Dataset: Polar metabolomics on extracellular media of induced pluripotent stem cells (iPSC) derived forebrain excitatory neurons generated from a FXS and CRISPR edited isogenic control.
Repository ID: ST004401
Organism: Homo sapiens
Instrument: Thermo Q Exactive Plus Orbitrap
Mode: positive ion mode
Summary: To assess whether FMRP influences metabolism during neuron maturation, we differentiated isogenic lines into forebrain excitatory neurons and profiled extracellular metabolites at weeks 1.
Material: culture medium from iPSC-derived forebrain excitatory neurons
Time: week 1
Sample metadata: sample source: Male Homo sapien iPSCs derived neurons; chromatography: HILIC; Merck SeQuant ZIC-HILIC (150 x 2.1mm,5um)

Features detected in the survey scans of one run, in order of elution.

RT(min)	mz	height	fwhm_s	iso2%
10.63	108.081	3.0e4	34	-
10.63	103.055	2.8e4	10	-
10.63	198.906	2.6e4	33	-
10.66	141.051	2.0e5	113	-
10.66	217.950	8.2e4	42	-
10.66	173.165	2.8e4	71	-
10.66	135.092	2.4e4	15	-
10.66	183.113	1.9e4	10	-
10.68	323.145	1.2e5	18	-
10.68	118.082	9.0e4	58	-
10.68	201.973	7.5e4	48	-
10.68	74.095	6.8e4	20	-
10.68	156.070	4.1e4	32	-
10.68	71.069	3.2e4	108	-
10.68	224.114	2.6e4	22	-
10.71	218.984	8.0e4	54	-
10.71	134.118	7.9e4	25	-
10.71	155.982	6.1e4	44	-
10.71	232.040	3.3e4	20	-
10.71	227.102	2.7e4	98	-
10.71	251.054	2.6e4	16	-
10.71	146.137	2.3e4	15	-
10.71	126.103	2.2e4	22	-
10.73	203.007	1.0e5	44	-
10.73	156.042	8.7e4	34	-
10.73	186.912	3.7e4	34	-
10.73	118.074	3.3e4	32	-
10.73	405.199	2.9e4	12	-
10.73	168.077	2.9e4	25	-
10.73	185.128	2.7e4	12	-
10.73	132.056	2.6e4	25	-
10.73	198.007	2.3e4	7	-
10.73	190.097	2.2e4	15	-
10.73	244.902	1.8e4	10	-
10.76	203.150	4.0e5	18	-
10.76	179.093	3.1e4	25	-
10.76	320.001	2.8e4	12	-
10.76	82.066	2.4e4	12	-
10.76	164.082	2.3e4	16	-
10.76	147.065	2.2e4	31	-
10.76	179.118	1.8e4	16	-
10.78	105.111	4.3e5	22	-
10.78	300.969	9.2e4	19	-
10.78	212.033	3.4e4	31	-
10.78	236.128	2.1e4	10	-
10.80	149.071	3.2e4	61	-
10.80	113.035	2.3e4	16	-
10.80	159.076	2.2e4	20	-
10.83	95.061	4.5e5	26	-
10.83	142.052	3.3e4	22	-
10.83	341.983	3.3e4	10	-
10.83	236.073	2.7e4	18	-
10.83	118.069	1.8e4	16	-
10.83	124.039	1.7e4	15	-
10.85	74.061	2.2e5	87	-
10.85	322.951	3.2e4	12	-
10.85	118.099	2.9e4	13	-
10.88	122.060	2.4e4	20	-
10.90	223.945	5.5e4	7	-
10.90	239.923	3.7e4	9	-
10.90	216.066	3.0e4	34	-
10.90	169.072	2.8e4	9	-
10.93	224.979	1.3e5	9	-
10.93	257.005	1.1e5	26	-
10.93	278.987	6.9e4	29	-
10.93	206.025	3.1e4	35	-
10.93	180.138	2.7e4	53	-
10.93	105.074	2.5e4	18	-
10.93	228.196	1.7e4	9	-
10.95	234.149	2.4e4	18	-
10.95	156.150	2.1e4	12	-
10.98	218.975	1.4e5	25	-
10.98	260.001	1.1e5	23	-
10.98	382.836	7.1e4	20	-
10.98	206.067	3.4e4	176	-
10.98	319.879	2.6e4	9	-
10.98	373.322	2.2e4	9	-
10.98	229.236	2.2e4	7	-
11.00	120.081	3.2e5	6	-
11.00	262.888	2.1e5	22	-
11.00	202.997	1.7e5	25	-
11.00	183.965	8.9e4	22	-
11.00	276.964	6.2e4	19	-
11.00	139.988	4.2e4	125	-
11.00	215.094	3.7e4	44	-
11.00	214.082	3.4e4	20	-
11.00	190.071	3.1e4	13	-
11.00	412.891	2.6e4	10	-
11.00	232.170	2.4e4	12	-
11.00	195.113	2.4e4	15	-
11.00	174.113	2.0e4	12	-
11.00	112.040	1.9e4	15	-
11.02	142.939	3.2e5	10	-
11.02	292.942	1.3e5	16	-
11.02	174.076	7.8e4	16	-
11.02	281.920	4.9e4	19	-
11.02	198.080	4.6e4	93	-
11.02	285.964	4.3e4	19	-
11.02	480.791	4.3e4	16	-
11.02	475.836	4.2e4	15	-
